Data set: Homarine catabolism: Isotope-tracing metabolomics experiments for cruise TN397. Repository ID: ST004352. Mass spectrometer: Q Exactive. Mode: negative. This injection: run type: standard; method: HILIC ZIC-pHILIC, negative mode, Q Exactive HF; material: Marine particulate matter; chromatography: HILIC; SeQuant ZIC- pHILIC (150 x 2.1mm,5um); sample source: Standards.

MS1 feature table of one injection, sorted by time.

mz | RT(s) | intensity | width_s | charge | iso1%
226.074 | 1367 | 4.6e4 | 22 | - | -
256.947 | 1367 | 4.0e4 | 7 | - | -
125.035 | 1368 | 3.8e5 | 25 | - | -
164.065 | 1368 | 6.2e4 | 48 | - | -
153.041 | 1368 | 5.3e4 | 16 | - | -
122.043 | 1368 | 3.9e4 | 17 | - | -
164.057 | 1368 | 3.7e4 | 15 | - | -
101.060 | 1369 | 1.9e5 | 147 | - | -
263.912 | 1370 | 5.6e4 | 20 | - | -
192.972 | 1371 | 1.2e5 | 27 | - | -
137.071 | 1371 | 5.1e4 | 23 | - | -
91.039 | 1371 | 4.8e4 | 8 | - | -
174.941 | 1371 | 4.0e4 | 4 | - | -
108.032 | 1372 | 4.6e4 | 8 | - | -
91.012 | 1372 | 4.0e4 | 15 | - | -
165.066 | 1373 | 3.7e4 | 10 | - | -
111.044 | 1373 | 3.7e4 | 8 | - | -
61.027 | 1374 | 8.0e4 | 15 | - | -
155.036 | 1374 | 5.4e4 | 42 | - | -
163.051 | 1374 | 5.1e4 | 18 | - | -
103.039 | 1375 | 1.8e5 | 10 | - | -
131.044 | 1375 | 5.4e4 | 8 | - | -
264.413 | 1376 | 4.4e4 | 14 | - | -
111.019 | 1377 | 4.3e5 | 11 | - | -
94.029 | 1377 | 3.1e5 | 35 | - | -
192.078 | 1377 | 6.4e4 | 27 | - | -
241.084 | 1377 | 5.8e4 | 21 | - | -
139.014 | 1377 | 4.8e4 | 16 | - | -
227.058 | 1377 | 4.3e4 | 20 | - | -
112.985 | 1378 | 4.9e4 | 36 | - | -
132.039 | 1378 | 4.0e4 | 24 | - | -
151.070 | 1378 | 3.9e4 | 6 | - | -
154.025 | 1379 | 4.0e4 | 8 | - | -
107.060 | 1379 | 3.7e4 | 6 | - | -
100.003 | 1380 | 1.3e5 | 47 | - | -
227.076 | 1380 | 4.0e4 | 47 | - | -
61.037 | 1382 | 6.2e4 | 5 | - | -
139.062 | 1383 | 4.8e4 | 11 | - | -
126.066 | 1384 | 4.7e4 | 10 | - | -
84.021 | 1384 | 3.7e4 | 11 | - | -
244.084 | 1386 | 4.5e4 | 6 | - | -
84.044 | 1388 | 5.7e4 | 20 | - | -
162.041 | 1388 | 3.7e4 | 8 | - | -
171.139 | 1389 | 5.5e4 | 12 | - | -
83.000 | 1389 | 4.9e4 | 15 | - | -
138.914 | 1389 | 3.9e4 | 6 | - | -
186.067 | 1389 | 3.9e4 | 7 | - | -
117.020 | 1390 | 1.0e5 | 23 | - | -
215.068 | 1390 | 4.3e4 | 6 | - | -
156.942 | 1391 | 4.6e4 | 12 | - | -
206.068 | 1391 | 4.6e4 | 16 | - | -
61.027 | 1392 | 7.5e4 | 17 | - | -
263.912 | 1392 | 4.3e4 | 12 | - | -
93.000 | 1393 | 5.3e4 | 36 | - | -
68.024 | 1395 | 6.2e4 | 15 | - | -
103.029 | 1396 | 5.0e4 | 6 | - | -
112.985 | 1397 | 5.8e4 | 22 | - | -
120.028 | 1397 | 4.0e4 | 7 | - | -
61.017 | 1397 | 3.4e5 | 12 | - | -
61.036 | 1397 | 9.6e4 | 31 | - | -
131.043 | 1397 | 4.7e4 | 10 | - | -
152.082 | 1397 | 3.7e4 | 6 | - | -
127.014 | 1398 | 1.1e5 | 21 | - | -
158.072 | 1398 | 5.1e4 | 31 | - | -
174.042 | 1398 | 4.6e4 | 14 | - | -
61.001 | 1399 | 2.0e5 | 8 | - | -
210.078 | 1399 | 5.4e4 | 31 | - | -
244.084 | 1399 | 5.4e4 | 9 | - | -
118.004 | 1400 | 9.4e4 | 41 | - | -
164.057 | 1400 | 5.5e4 | 14 | - | -
170.047 | 1400 | 4.7e4 | 46 | - | -
99.988 | 1400 | 4.4e4 | 30 | - | -
124.059 | 1400 | 4.3e4 | 10 | - | -
195.052 | 1401 | 4.3e4 | 8 | - | -
151.070 | 1401 | 3.9e4 | 14 | - | -
241.084 | 1401 | 3.7e4 | 8 | - | -
107.037 | 1402 | 7.6e4 | 15 | - | -
227.077 | 1403 | 4.1e4 | 6 | - | -
87.008 | 1405 | 3.1e5 | 129 | - | -
129.030 | 1405 | 1.9e5 | 24 | - | -
207.953 | 1405 | 6.0e4 | 42 | - | -
96.976 | 1405 | 5.3e4 | 51 | - | -
143.107 | 1406 | 1.6e5 | 60 | - | -
157.011 | 1406 | 5.6e4 | 105 | - | -
176.066 | 1407 | 4.6e4 | 26 | - | -
61.998 | 1408 | 1.0e5 | 13 | - | -
80.024 | 1408 | 9.5e4 | 40 | - | -
158.035 | 1409 | 1.4e5 | 10 | - | -
143.036 | 1409 | 1.0e5 | 43 | - | -
119.048 | 1409 | 5.7e4 | 20 | - | -
94.029 | 1409 | 3.5e5 | 29 | - | -
100.998 | 1409 | 7.8e4 | 24 | - | -
219.089 | 1409 | 6.6e4 | 80 | - | -
137.071 | 1409 | 6.4e4 | 23 | - | -
82.048 | 1409 | 5.3e4 | 13 | - | -
121.059 | 1409 | 4.5e4 | 20 | - | -
186.042 | 1409 | 4.1e4 | 15 | - | -
123.030 | 1410 | 1.0e5 | 16 | - | -
235.084 | 1410 | 4.0e4 | 17 | - | -
76.003 | 1411 | 3.4e5 | 21 | - | -
164.065 | 1411 | 6.8e4 | 6 | - | -
165.066 | 1411 | 5.4e4 | 21 | - | -
174.030 | 1411 | 4.8e4 | 12 | - | -
231.089 | 1411 | 4.0e4 | 16 | - | -
193.973 | 1411 | 3.8e4 | 7 | - | -
137.046 | 1412 | 2.4e5 | 31 | - | -
132.019 | 1412 | 1.7e5 | 26 | - | -
129.030 | 1412 | 1.7e5 | 5 | - | -
94.040 | 1412 | 1.4e5 | 20 | - | -
109.003 | 1412 | 1.2e5 | 31 | - | -
218.068 | 1412 | 8.5e4 | 29 | - | -
244.084 | 1412 | 8.3e4 | 28 | - | -
185.083 | 1412 | 7.8e4 | 17 | - | -
195.052 | 1412 | 6.6e4 | 24 | - | -
81.008 | 1412 | 4.1e4 | 6 | - | -
61.010 | 1413 | 9.2e4 | 6 | - | -
63.961 | 1414 | 7.2e4 | 6 | - | -
163.070 | 1414 | 5.7e4 | 10 | - | -
158.072 | 1414 | 5.4e4 | 7 | - | -
124.059 | 1414 | 3.9e4 | 12 | - | -
117.020 | 1415 | 1.4e5 | 18 | - | -
172.051 | 1415 | 8.9e4 | 37 | - | -
68.024 | 1415 | 7.3e4 | 39 | - | -
214.081 | 1415 | 6.4e4 | 14 | - | -
145.040 | 1415 | 5.6e4 | 20 | - | -
93.000 | 1416 | 5.7e4 | 16 | - | -
214.080 | 1416 | 5.6e4 | 37 | - | -
109.015 | 1417 | 7.1e4 | 37 | - | -
103.029 | 1417 | 5.2e4 | 29 | - | -
151.070 | 1417 | 5.1e4 | 10 | - | -
115.006 | 1418 | 6.2e4 | 112 | - | -
139.062 | 1418 | 6.1e4 | 31 | - | -
198.052 | 1418 | 5.2e4 | 5 | - | -
175.026 | 1418 | 3.8e4 | 12 | - | -
176.057 | 1419 | 9.2e4 | 53 | - | -
117.029 | 1419 | 4.1e4 | 12 | - | -
133.984 | 1420 | 2.7e5 | 123 | - | -
112.039 | 1420 | 2.6e5 | 63 | - | -
135.038 | 1420 | 8.9e4 | 26 | - | -
192.078 | 1420 | 7.7e4 | 31 | - | -
161.035 | 1420 | 5.1e4 | 14 | - | -
229.084 | 1420 | 5.1e4 | 10 | - | -
200.094 | 1420 | 4.4e4 | 12 | - | -
80.013 | 1421 | 5.4e4 | 26 | - | -
151.025 | 1421 | 4.8e4 | 18 | - | -
90.018 | 1421 | 4.1e4 | 11 | - | -
97.028 | 1421 | 3.8e4 | 6 | - | -
94.029 | 1421 | 4.4e5 | 22 | - | -
138.030 | 1421 | 4.1e5 | 48 | - | -
116.024 | 1421 | 3.5e5 | 29 | - | -
89.013 | 1421 | 2.8e5 | 72 | - | -
126.030 | 1421 | 2.8e5 | 28 | - | -
135.019 | 1421 | 2.6e5 | 28 | - | -
141.030 | 1421 | 2.3e5 | 29 | - | -
193.073 | 1421 | 2.2e5 | 39 | - | -
117.020 | 1421 | 1.9e5 | 13 | - | -
79.029 | 1421 | 1.8e5 | 49 | - | -
201.078 | 1421 | 1.3e5 | 26 | - | -
159.031 | 1421 | 1.2e5 | 29 | - | -
200.058 | 1421 | 1.0e5 | 21 | - | -
180.077 | 1421 | 1.0e5 | 36 | - | -
115.029 | 1421 | 9.6e4 | 16 | - | -
189.041 | 1421 | 8.9e4 | 29 | - | -
61.036 | 1421 | 8.2e4 | 13 | - | -
191.093 | 1421 | 8.1e4 | 33 | - | -
196.072 | 1421 | 7.4e4 | 38 | - | -
226.074 | 1421 | 6.2e4 | 27 | - | -
188.046 | 1421 | 6.1e4 | 42 | - | -
206.068 | 1421 | 5.8e4 | 26 | - | -
192.041 | 1421 | 5.7e4 | 29 | - | -
223.083 | 1421 | 5.5e4 | 12 | - | -
80.000 | 1421 | 5.4e4 | 34 | - | -
208.073 | 1421 | 5.2e4 | 19 | - | -
164.065 | 1421 | 5.2e4 | 14 | - | -
139.050 | 1422 | 4.4e5 | 103 | - | -
123.019 | 1422 | 4.2e5 | 104 | - | -
67.029 | 1422 | 3.8e5 | 52 | - | -
87.008 | 1422 | 3.8e5 | 18 | - | -
100.039 | 1422 | 2.6e5 | 105 | - | -
97.003 | 1422 | 2.4e5 | 94 | - | -
115.014 | 1422 | 2.1e5 | 31 | - | -
61.988 | 1422 | 1.2e5 | 8 | - | -
63.961 | 1422 | 1.2e5 | 19 | - | -
96.044 | 1422 | 1.1e5 | 25 | - | -
217.073 | 1422 | 1.0e5 | 18 | - | -
147.056 | 1422 | 8.7e4 | 42 | - | -
140.035 | 1422 | 7.5e4 | 43 | - | -
199.062 | 1422 | 7.3e4 | 36 | - | -
142.025 | 1422 | 6.9e4 | 18 | - | -
84.044 | 1422 | 6.6e4 | 38 | - | -
151.014 | 1422 | 6.5e4 | 11 | - | -
166.025 | 1422 | 6.2e4 | 34 | - | -
103.003 | 1422 | 5.9e4 | 11 | - | -
171.041 | 1422 | 5.5e4 | 15 | - | -
84.021 | 1422 | 5.4e4 | 23 | - | -
201.042 | 1422 | 4.5e4 | 8 | - | -
112.059 | 1422 | 4.4e4 | 11 | - | -
101.982 | 1422 | 4.1e4 | 11 | - | -
61.001 | 1423 | 4.6e5 | 15 | - | -
101.060 | 1423 | 2.7e5 | 82 | - | -
